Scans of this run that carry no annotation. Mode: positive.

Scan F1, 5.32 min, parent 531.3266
vs (over 50%): 71.0514 / 85.0311 / 105.0368. s (15 to 50%): 106.0400 / 126.0258 / 129.0586 / 267.0944 / 268.0973 / 478.2767. m (4 to 15%): 57.0355 / 83.0516 / 97.0313 / 107.0526 / 111.0476 / 123.0479 / 127.0429 / 147.0689 / 496.2876.

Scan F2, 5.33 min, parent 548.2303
vs (over 50%): 105.0368 / 107.0525. s (15 to 50%): 267.0945. m (4 to 15%): 69.0357 / 127.0430. w (up to 4%): 79.0565 / 231.0724 / 249.0836.

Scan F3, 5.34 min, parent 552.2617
vs (over 50%): 71.0514 / 85.0311 / 97.0315 / 105.0368 / 267.0945. s (15 to 50%): 69.0358 / 123.0478 / 127.0431 / 129.0589 / 145.0542. m (4 to 15%): 53.0406 / 57.0355 / 81.0361 / 83.0518 / 99.0472 / 109.0321 / 111.0475 / 147.0696.

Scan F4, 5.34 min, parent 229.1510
vs (over 50%): 147.1214 / 229.1504. s (15 to 50%): 67.0563 / 81.0723 / 91.0570 / 105.0733 / 107.0889 / 119.0891 / 121.1050 / 123.1208 / 157.1061 / 165.1324 / 175.1175. m (4 to 15%): 69.0720 / 83.0879 / 97.0678 / 109.0682 / 193.1287.

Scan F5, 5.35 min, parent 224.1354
vs (over 50%): 93.0728 / 224.1350. s (15 to 50%): 58.0672 / 79.0567 / 121.0685 / 165.0597. m (4 to 15%): 60.0828 / 91.0570 / 95.0521 / 113.9672 / 119.0528 / 159.9738 / 200.9790. w (up to 4%): 56.9443 / 72.9395 / 105.0479 / 141.9632 / 155.9797.

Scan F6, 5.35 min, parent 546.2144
vs (over 50%): 105.0368 / 107.0525. s (15 to 50%): 267.0946. m (4 to 15%): 69.0358 / 95.0520 / 97.0316 / 127.0426 / 249.0833. w (up to 4%): 79.0565 / 145.0541 / 231.0716 / 339.1480.

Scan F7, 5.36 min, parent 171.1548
vs (over 50%): 72.0466 / 89.0737 / 171.1545. s (15 to 50%): 55.0562 / 83.0880. m (4 to 15%): 107.0892 / 109.1047 / 111.0839 / 113.0630 / 125.0999 / 148.9813. w (up to 4%): 69.0720 / 89.9426 / 93.0725 / 95.0880 / 107.9535 / 111.0922 / 130.9710.

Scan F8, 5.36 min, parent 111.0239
vs (over 50%): 88.0069 / 97.0126. m (4 to 15%): 55.0561 / 70.0673 / 79.0011 / 83.0627. w (up to 4%): 79.1060.

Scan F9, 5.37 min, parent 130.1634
vs (over 50%): 88.1148 / 130.1631. s (15 to 50%): 87.0067. m (4 to 15%): 57.0718 / 74.0259 / 74.0988 / 78.0012 / 84.0469 / 84.0835 / 113.9672. w (up to 4%): 74.0224 / 86.0991 / 96.0120 / 103.0578 / 105.9159.

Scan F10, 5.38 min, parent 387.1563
vs (over 50%): 137.0640. s (15 to 50%): 151.0437 / 167.0753 / 181.0551 / 191.0763 / 387.1563. m (4 to 15%): 79.0566 / 81.0724 / 95.0520 / 103.0575 / 107.0525 / 121.1055 / 122.0402 / 131.0532 / 151.0550 / 163.0800 / 337.1174 / 357.1443.

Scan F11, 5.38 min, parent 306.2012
vs (over 50%): 113.0632. s (15 to 50%): 97.0678. m (4 to 15%): 55.0561 / 57.0355 / 59.0512 / 67.0564 / 69.0722 / 71.0514 / 95.0522 / 95.0887 / 101.0630 / 111.0840. w (up to 4%): 65.9657 / 79.0565 / 109.0681 / 149.1040 / 169.8943 / 182.1701.

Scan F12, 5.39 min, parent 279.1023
vs (over 50%): 279.1018. s (15 to 50%): 149.0280 / 201.0526 / 219.0638. m (4 to 15%): 57.0719 / 173.0567. w (up to 4%): 61.0840 / 63.9348 / 88.0518 / 115.0784 / 129.0742 / 171.0401 / 221.2392 / 274.3204.

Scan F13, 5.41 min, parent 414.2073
vs (over 50%): 151.0801. s (15 to 50%): 126.0258 / 191.1124. m (4 to 15%): 69.0720 / 81.0724 / 95.0884 / 123.0844 / 177.0966 / 264.1343 / 271.1781 / 276.1354 / 289.1884 / 414.2065. w (up to 4%): 67.0564 / 105.0731 / 123.1208 / 203.1129 / 222.0860.

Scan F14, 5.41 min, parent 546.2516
vs (over 50%): 107.0525. s (15 to 50%): 105.0368. m (4 to 15%): 69.0357 / 79.0567 / 97.0315 / 127.0431 / 147.0485 / 159.0490 / 253.0936 / 267.0943. w (up to 4%): 121.0321 / 135.0484 / 145.0540 / 309.1055.

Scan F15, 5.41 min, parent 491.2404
vs (over 50%): 88.0420. s (15 to 50%): 402.1890 / 491.2398. m (4 to 15%): 67.0564 / 70.0310 / 79.0567 / 81.0723 / 91.0571 / 93.0728 / 105.0732 / 119.0894 / 120.0151 / 189.1697. w (up to 4%): 69.0720 / 74.0083 / 95.0884 / 133.1055 / 154.0040.

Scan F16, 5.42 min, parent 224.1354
vs (over 50%): 93.0728 / 224.1352. s (15 to 50%): 58.0672 / 79.0567 / 91.0571 / 121.0686 / 165.0599. m (4 to 15%): 60.0829 / 72.9394 / 95.0521 / 113.9671 / 119.0525 / 141.9629 / 155.9794 / 159.9741 / 200.9781. w (up to 4%): 53.0406 / 103.0577.

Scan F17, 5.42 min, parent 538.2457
vs (over 50%): 71.0514 / 85.0310 / 105.0369 / 267.0945. s (15 to 50%): 129.0585. m (4 to 15%): 57.0355 / 69.0356 / 83.0517 / 91.0569 / 95.0883 / 105.0734 / 107.0887 / 109.1046 / 127.0427 / 137.0643 / 147.0695 / 159.1219 / 249.0841.

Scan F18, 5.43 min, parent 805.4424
vs (over 50%): 180.1075 / 343.1755. s (15 to 50%): 164.0757 / 303.1798 / 591.3356. m (4 to 15%): 124.0795 / 136.0800 / 138.0955 / 225.1457 / 272.1362 / 284.1359 / 285.1679 / 344.1827 / 409.2244 / 468.2634 / 593.3498 / 699.3930 / 805.4394.

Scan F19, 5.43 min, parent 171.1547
vs (over 50%): 72.0466 / 89.0737 / 171.1544. s (15 to 50%): 55.0562 / 83.0881. m (4 to 15%): 89.9427 / 93.0726 / 107.0889 / 111.0839 / 125.1004 / 148.9815. w (up to 4%): 62.9003 / 92.9073 / 104.0700 / 117.8747.

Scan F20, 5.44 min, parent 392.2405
vs (over 50%): 97.0678 / 113.0632. s (15 to 50%): 67.0564 / 81.0725 / 95.0884 / 99.0471 / 101.0627 / 109.0684 / 115.0790 / 121.1051 / 123.0844 / 131.0743 / 169.0917. m (4 to 15%): 57.0357 / 69.0722 / 79.0569 / 93.0731 / 109.1049.

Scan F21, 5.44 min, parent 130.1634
vs (over 50%): 130.1632. s (15 to 50%): 88.1148. m (4 to 15%): 57.0719 / 74.0259 / 74.0988 / 87.0066. w (up to 4%): 78.0012 / 84.0833 / 85.0674 / 86.0989 / 113.9673.

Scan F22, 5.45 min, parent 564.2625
vs (over 50%): 105.0368. s (15 to 50%): 85.0311 / 107.0525 / 117.0736 / 267.0948. m (4 to 15%): 69.0355 / 71.0514 / 91.0569 / 95.0521 / 97.0313 / 101.0630 / 127.0431 / 163.0448 / 220.0760 / 362.2650. w (up to 4%): 89.9865.

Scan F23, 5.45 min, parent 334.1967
vs (over 50%): 97.0679. s (15 to 50%): 55.0562 / 57.0356 / 59.0513 / 69.0721 / 79.0567 / 95.0886 / 99.0471 / 101.0629 / 109.0684 / 113.0632 / 115.0788 / 123.0842 / 169.0919. m (4 to 15%): 81.0724 / 111.0839 / 131.0743 / 149.0642.

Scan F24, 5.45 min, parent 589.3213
vs (over 50%): 346.2016 / 464.2319 / 589.3198. s (15 to 50%): 137.0641 / 333.1938 / 348.2173 / 406.2242 / 465.2401. m (4 to 15%): 211.1291 / 224.1372 / 299.1474 / 301.1645 / 318.1699 / 332.1858 / 392.2078 / 405.2165 / 421.2463. w (up to 4%): 404.2131.

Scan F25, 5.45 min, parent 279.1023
vs (over 50%): 149.0281 / 279.1018. s (15 to 50%): 201.0525 / 219.0638. m (4 to 15%): 121.0322 / 173.0567. w (up to 4%): 57.0720 / 89.0284 / 94.8850 / 150.0431.

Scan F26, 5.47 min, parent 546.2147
vs (over 50%): 105.0368. s (15 to 50%): 107.0524 / 267.0943. m (4 to 15%): 69.0357 / 127.0429. w (up to 4%): 95.0521 / 231.0722 / 249.0832.

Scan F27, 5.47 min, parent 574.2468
vs (over 50%): 105.0368. s (15 to 50%): 107.0525 / 267.0945. m (4 to 15%): 69.0358 / 95.0521 / 127.0427 / 231.0717 / 249.0838 / 574.2466. w (up to 4%): 77.0407 / 79.0567 / 85.0312 / 242.9302 / 528.3264.

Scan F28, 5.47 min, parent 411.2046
vs (over 50%): 166.0915. s (15 to 50%): 121.0324 / 148.0802 / 273.1677 / 286.1158 / 291.1797. m (4 to 15%): 106.0685 / 107.0890 / 192.0713 / 268.1049 / 393.1933. w (up to 4%): 67.0564 / 85.0676 / 93.0728 / 107.0524 / 224.1148 / 250.0947 / 411.2029.

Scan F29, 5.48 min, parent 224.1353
vs (over 50%): 93.0728 / 224.1350. s (15 to 50%): 79.0567 / 91.0571 / 121.0686 / 165.0598. m (4 to 15%): 58.0672 / 60.0829 / 95.0521 / 113.9673 / 119.0534 / 141.9631 / 159.9743. w (up to 4%): 97.0675 / 103.0575 / 105.0482 / 155.9796 / 200.9785.

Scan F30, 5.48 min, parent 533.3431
vs (over 50%): 126.0260 / 462.2812 / 480.2922. s (15 to 50%): 159.1218 / 209.1395 / 319.2528 / 337.2622. m (4 to 15%): 81.0725 / 95.0886 / 107.0888 / 133.1055 / 145.1056 / 147.1216 / 157.1064 / 199.1537 / 208.0700 / 227.1507 / 498.3031.

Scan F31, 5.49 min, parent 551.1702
vs (over 50%): 105.0368 / 551.1679. s (15 to 50%): 107.0524 / 179.0374. m (4 to 15%): 69.0358 / 93.0730 / 95.0522 / 95.0884 / 97.0312 / 127.0435 / 135.0457 / 137.0634 / 241.0920 / 289.0772 / 519.0463. w (up to 4%): 97.0680 / 507.1799.

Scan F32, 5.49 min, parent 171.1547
vs (over 50%): 72.0467 / 89.0737 / 171.1546. s (15 to 50%): 55.0562 / 83.0882. m (4 to 15%): 89.9426 / 93.0729 / 97.0677 / 111.0837 / 113.0632 / 125.0997 / 148.9816. w (up to 4%): 57.0355 / 100.1155 / 130.9708.

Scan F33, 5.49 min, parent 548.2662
vs (over 50%): 105.0368. s (15 to 50%): 106.0402 / 107.0525 / 147.0486 / 253.0934 / 267.0944. m (4 to 15%): 69.0357 / 108.0559 / 127.0430 / 159.0489 / 268.0979 / 269.1001. w (up to 4%): 79.0567 / 95.0519 / 97.0314 / 121.0322 / 128.0463 / 231.0719.

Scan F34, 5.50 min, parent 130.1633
vs (over 50%): 130.1632. s (15 to 50%): 87.0068 / 88.1148. m (4 to 15%): 57.0720 / 74.0260 / 74.0987 / 78.0009. w (up to 4%): 84.0833 / 103.0575 / 113.9672.

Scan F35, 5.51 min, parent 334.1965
vs (over 50%): 97.0679. s (15 to 50%): 57.0355 / 59.0512 / 69.0721 / 79.0566 / 81.0724 / 95.0886 / 99.0472 / 101.0629 / 109.0682 / 111.0840 / 113.0633 / 115.0790 / 123.0842 / 131.0744 / 149.0643. m (4 to 15%): 55.0563 / 169.0909.

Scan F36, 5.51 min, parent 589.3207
vs (over 50%): 346.2019 / 464.2322 / 465.2403 / 589.3199. s (15 to 50%): 318.1711 / 333.1938 / 348.2183 / 406.2268. m (4 to 15%): 105.0369 / 165.0233 / 211.1298 / 299.1482 / 331.1752 / 332.1877 / 392.2097 / 405.2179 / 421.2489 / 466.2433.

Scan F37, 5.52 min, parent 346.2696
vs (over 50%): 67.0564 / 81.0725 / 93.0728 / 95.0885 / 235.1768 / 275.2091. s (15 to 50%): 55.0561 / 79.0567 / 91.0571 / 105.0731 / 107.0890 / 109.1050 / 119.0894 / 121.1051 / 133.1052 / 195.1440 / 213.1551 / 293.2202.

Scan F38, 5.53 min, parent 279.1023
vs (over 50%): 149.0282 / 279.1022. s (15 to 50%): 201.0530 / 219.0640. m (4 to 15%): 173.0568. w (up to 4%): 57.0719 / 57.9691 / 65.9499 / 84.9054 / 106.8666 / 121.0317 / 195.1127 / 199.2106 / 269.1967.

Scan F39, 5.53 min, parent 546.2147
vs (over 50%): 105.0369. s (15 to 50%): 107.0526 / 267.0946. m (4 to 15%): 69.0358 / 127.0430 / 249.0834. w (up to 4%): 79.0567 / 231.0726.

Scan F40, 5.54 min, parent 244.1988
vs (over 50%): 226.1871. s (15 to 50%): 83.0881 / 180.1803. m (4 to 15%): 55.0562 / 57.0719 / 67.0564 / 69.0720 / 79.0567 / 81.0724 / 93.0728 / 95.0885 / 97.0677 / 97.1043 / 107.0889 / 111.0840 / 121.1049 / 163.1533 / 198.1916.

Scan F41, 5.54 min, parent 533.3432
vs (over 50%): 126.0259 / 462.2811. s (15 to 50%): 209.1390 / 319.2516 / 337.2625 / 480.2924 / 498.3035. m (4 to 15%): 81.0724 / 95.0885 / 105.0732 / 107.0890 / 119.0892 / 157.1060 / 159.1217 / 199.1541 / 208.0702 / 213.1705 / 227.1501.

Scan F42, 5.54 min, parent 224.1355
vs (over 50%): 93.0728 / 224.1350. s (15 to 50%): 58.0671 / 79.0567 / 91.0571 / 121.0685 / 165.0598. m (4 to 15%): 60.0828 / 95.0520 / 113.9673 / 119.0526 / 159.9742 / 200.9790. w (up to 4%): 53.0405 / 56.9443 / 105.0483 / 141.9632 / 155.9799.

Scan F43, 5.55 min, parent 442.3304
vs (over 50%): 371.2690. s (15 to 50%): 389.2801. m (4 to 15%): 81.0724 / 93.0730 / 95.0885 / 105.0729 / 107.0888 / 119.0892 / 133.1050 / 145.1054 / 147.1213 / 157.1061 / 159.1215 / 171.1221 / 173.1378 / 199.1542 / 213.1699 / 261.1570.

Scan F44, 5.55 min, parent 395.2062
vs (over 50%): 272.1362. s (15 to 50%): 165.0233 / 301.0797. m (4 to 15%): 79.0567 / 85.1036 / 91.0570 / 93.0726 / 95.0887 / 105.0731 / 107.0526 / 120.0844 / 183.0344 / 212.1139 / 254.1246 / 271.1286 / 289.0783 / 313.1921 / 395.2065.

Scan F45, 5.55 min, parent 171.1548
vs (over 50%): 72.0466 / 89.0737 / 171.1545. s (15 to 50%): 55.0562 / 83.0881. m (4 to 15%): 89.9427 / 93.0727 / 111.0839 / 130.9701 / 148.9817. w (up to 4%): 69.0721 / 79.0566 / 116.9963 / 130.1477.

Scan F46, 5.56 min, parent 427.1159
vs (over 50%): 167.0392 / 179.0395 / 307.0545 / 427.1149. s (15 to 50%): 141.0227 / 147.0486 / 287.0993. m (4 to 15%): 71.0171 / 79.0565 / 81.0724 / 95.0524 / 95.0884 / 107.0523 / 113.0267 / 129.0218 / 149.0280 / 165.0958 / 197.0512.

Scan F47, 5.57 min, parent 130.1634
vs (over 50%): 88.1148 / 130.1631. m (4 to 15%): 57.0718 / 74.0260 / 74.0987 / 84.0834 / 87.0068. w (up to 4%): 78.0012 / 85.0674 / 86.0989 / 103.0574 / 113.9669 / 119.8372.

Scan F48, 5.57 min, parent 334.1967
vs (over 50%): 97.0679 / 101.0629 / 113.0632. s (15 to 50%): 55.0562 / 57.0355 / 59.0512 / 67.0564 / 69.0721 / 79.0567 / 81.0724 / 95.0885 / 99.0471 / 109.0682 / 115.0789 / 149.0643. m (4 to 15%): 93.0728 / 111.0473 / 111.0839.

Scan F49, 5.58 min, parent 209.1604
vs (over 50%): 209.1601. s (15 to 50%): 57.0719. m (4 to 15%): 153.0958. w (up to 4%): 55.0561 / 68.9993 / 69.0722 / 83.0512 / 83.0881 / 93.0727 / 107.0891 / 109.0686 / 109.1041 / 111.0840 / 125.0633 / 125.1000 / 135.0843 / 151.0798 / 167.1112.

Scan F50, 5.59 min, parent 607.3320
vs (over 50%): 166.0914. s (15 to 50%): 148.0803 / 291.1794. m (4 to 15%): 106.0684 / 273.1680.

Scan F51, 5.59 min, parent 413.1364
vs (over 50%): 107.0525 / 125.0272 / 413.1360. s (15 to 50%): 97.0313 / 183.0709 / 289.1152. m (4 to 15%): 93.0728 / 108.0843 / 121.0323 / 141.0590 / 153.0591 / 165.0602 / 168.1069 / 177.0603 / 195.0714 / 265.0783 / 293.1941 / 301.1160.

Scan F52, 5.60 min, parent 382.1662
vs (over 50%): 182.0551 / 250.1195. s (15 to 50%): 194.0555 / 382.1655. m (4 to 15%): 69.0721 / 134.0506. w (up to 4%): 57.0356 / 71.9498 / 150.9555 / 165.0287 / 234.0418 / 234.0675 / 271.7832 / 283.9739 / 315.8387 / 372.4407.

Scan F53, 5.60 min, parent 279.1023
vs (over 50%): 149.0280 / 279.1020. s (15 to 50%): 201.0529 / 219.0637. m (4 to 15%): 173.0566. w (up to 4%): 57.0719 / 67.0563 / 109.0691 / 121.0313 / 171.0411 / 205.0917.

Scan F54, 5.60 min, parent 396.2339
vs (over 50%): 151.0799 / 272.1333. s (15 to 50%): 108.0510 / 124.0797 / 182.1602 / 191.1122 / 212.1130 / 213.1160 / 226.1296 / 227.1323 / 246.1586 / 271.1279 / 273.1393 / 332.2322. m (4 to 15%): 123.0843 / 125.0834 / 198.0966 / 199.1016.

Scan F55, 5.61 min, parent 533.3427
vs (over 50%): 126.0259 / 462.2813. s (15 to 50%): 209.1391 / 319.2515 / 337.2625 / 480.2925 / 498.3035. m (4 to 15%): 81.0723 / 95.0884 / 107.0889 / 119.0893 / 145.1057 / 157.1062 / 159.1217 / 199.1545 / 208.0702 / 213.1705 / 227.1504.

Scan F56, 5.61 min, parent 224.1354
vs (over 50%): 93.0728 / 224.1351. s (15 to 50%): 58.0671 / 79.0567 / 91.0570 / 121.0686 / 165.0598. m (4 to 15%): 60.0828 / 97.9716 / 113.9673 / 119.0529 / 141.9630 / 159.9744. w (up to 4%): 77.0408 / 95.0521 / 105.0481 / 155.9791 / 200.9787.

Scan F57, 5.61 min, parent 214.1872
vs (over 50%): 95.0885. s (15 to 50%): 55.0563 / 67.0564 / 69.0721 / 81.0724 / 83.0881 / 109.1046 / 161.1374 / 179.1486. m (4 to 15%): 79.0566 / 85.0674 / 93.0729 / 97.0677 / 119.0891 / 133.1050 / 137.1367 / 197.1589 / 214.1870.

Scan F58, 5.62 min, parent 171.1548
vs (over 50%): 72.0467 / 89.0737 / 171.1545. s (15 to 50%): 55.0562 / 83.0880. m (4 to 15%): 93.0729 / 111.0840 / 125.0999 / 148.9811. w (up to 4%): 89.9425 / 130.9706 / 139.9277.

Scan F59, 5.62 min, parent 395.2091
vs (over 50%): 271.1285 / 272.1364 / 395.2084. s (15 to 50%): 120.0846 / 124.0797 / 198.0974 / 212.1136 / 226.1296. m (4 to 15%): 96.0839 / 107.0523 / 121.0925 / 197.0896 / 211.1056 / 254.1251 / 270.1197. w (up to 4%): 150.0959 / 196.1177 / 236.1146.

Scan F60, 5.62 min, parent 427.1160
vs (over 50%): 167.0392 / 179.0395 / 307.0542. s (15 to 50%): 141.0227 / 147.0485 / 165.0959 / 427.1147. m (4 to 15%): 93.0727 / 113.0271 / 119.0533 / 121.0324 / 126.0257 / 129.0226 / 149.0276 / 197.0507 / 287.1003 / 293.2206 / 307.0893.

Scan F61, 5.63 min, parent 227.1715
vs (over 50%): 209.1601. s (15 to 50%): 57.0719. m (4 to 15%): 123.0845 / 153.0958 / 227.1707. w (up to 4%): 69.0720 / 125.1003 / 169.0916.

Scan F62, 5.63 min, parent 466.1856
vs (over 50%): 105.0368. s (15 to 50%): 107.0525 / 267.0946. m (4 to 15%): 69.0357 / 127.0431 / 231.0726. w (up to 4%): 53.0405 / 79.0566 / 95.0521 / 97.0680 / 249.0830.

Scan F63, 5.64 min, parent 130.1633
vs (over 50%): 130.1631. s (15 to 50%): 87.0067 / 88.1148. m (4 to 15%): 57.0719 / 74.0260 / 74.0987. w (up to 4%): 60.0460 / 78.0013 / 84.0833 / 86.0989 / 113.0630 / 113.9673.

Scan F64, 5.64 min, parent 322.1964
vs (over 50%): 55.0562 / 57.0355 / 99.0471 / 111.0839. s (15 to 50%): 67.0563 / 69.0357 / 71.0514 / 73.0671 / 83.0516 / 85.0676 / 93.0728 / 95.0885 / 97.0678 / 113.0633. m (4 to 15%): 58.0433 / 59.0511 / 85.0309 / 101.0627.

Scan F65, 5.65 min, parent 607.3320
vs (over 50%): 166.0915. s (15 to 50%): 148.0803 / 291.1792. m (4 to 15%): 106.0685 / 273.1683. w (up to 4%): 607.3337.

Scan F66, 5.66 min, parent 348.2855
vs (over 50%): 67.0564 / 81.0724 / 173.1227 / 195.1441 / 277.2245. s (15 to 50%): 55.0563 / 71.0879 / 79.0569 / 83.0881 / 93.0728 / 95.0886 / 97.1041 / 107.0890 / 109.1046 / 149.1375 / 155.1113 / 213.1550 / 295.2364.

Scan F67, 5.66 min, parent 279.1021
vs (over 50%): 149.0281 / 279.1019. s (15 to 50%): 201.0526 / 219.0636. m (4 to 15%): 173.0567. w (up to 4%): 57.0719 / 63.9004 / 67.0565 / 81.0726 / 95.0524 / 121.0326 / 237.8479.

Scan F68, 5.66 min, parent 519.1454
vs (over 50%): 383.0881. s (15 to 50%): 97.0314 / 107.0525 / 113.0267 / 125.0273 / 153.0230 / 165.0235 / 277.0427 / 289.0439. m (4 to 15%): 105.0732 / 107.0889 / 177.0241 / 271.0681 / 283.0692 / 407.0880 / 413.0968 / 425.1005 / 519.1460.

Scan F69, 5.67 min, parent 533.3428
vs (over 50%): 126.0259 / 462.2812 / 480.2922. s (15 to 50%): 209.1389 / 227.1502 / 337.2625 / 498.3046. m (4 to 15%): 105.0733 / 107.0889 / 119.0893 / 133.1051 / 145.1056 / 157.1058 / 159.1219 / 199.1540 / 208.0703 / 213.1705 / 319.2513.

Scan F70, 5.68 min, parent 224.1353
vs (over 50%): 93.0728 / 224.1349. s (15 to 50%): 58.0672 / 79.0566 / 91.0570 / 121.0686 / 165.0597. m (4 to 15%): 60.0829 / 95.0520 / 113.9673 / 119.0531 / 155.9794 / 159.9742. w (up to 4%): 53.0404 / 105.0482 / 131.9779 / 141.9629 / 200.9787.

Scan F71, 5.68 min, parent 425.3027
vs (over 50%): 353.2580 / 371.2694. m (4 to 15%): 55.0562 / 79.0567 / 81.0725 / 93.0728 / 105.0729 / 131.0894 / 145.1062 / 157.1060 / 159.1219 / 171.1221 / 183.1222 / 197.1385 / 211.1546 / 271.1783 / 299.2102 / 335.2481.

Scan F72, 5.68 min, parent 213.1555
vs (over 50%): 67.0564 / 81.0724 / 93.0729. s (15 to 50%): 55.0563 / 69.0721 / 79.0567 / 83.0880 / 91.0571 / 95.0886 / 107.0889 / 121.1049 / 133.1053 / 135.1210 / 149.1372 / 159.1220 / 195.1441. m (4 to 15%): 88.0784 / 97.0678.

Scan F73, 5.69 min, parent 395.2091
vs (over 50%): 271.1283 / 272.1366 / 395.2082. s (15 to 50%): 124.0797 / 198.0977 / 212.1137 / 226.1294. m (4 to 15%): 96.0837 / 107.0527 / 120.0846 / 121.0926 / 165.0235 / 197.0901 / 238.7708 / 254.1254 / 270.1212 / 301.0811. w (up to 4%): 255.0966.

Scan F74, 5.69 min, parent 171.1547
vs (over 50%): 72.0467 / 89.0737 / 171.1547. s (15 to 50%): 55.0562 / 83.0882. m (4 to 15%): 89.9429 / 107.0892 / 111.0838 / 130.9708 / 148.9814. w (up to 4%): 50.9657 / 84.0564 / 97.1039.

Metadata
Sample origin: Mus musculus
Mass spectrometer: Q Exactive
Project: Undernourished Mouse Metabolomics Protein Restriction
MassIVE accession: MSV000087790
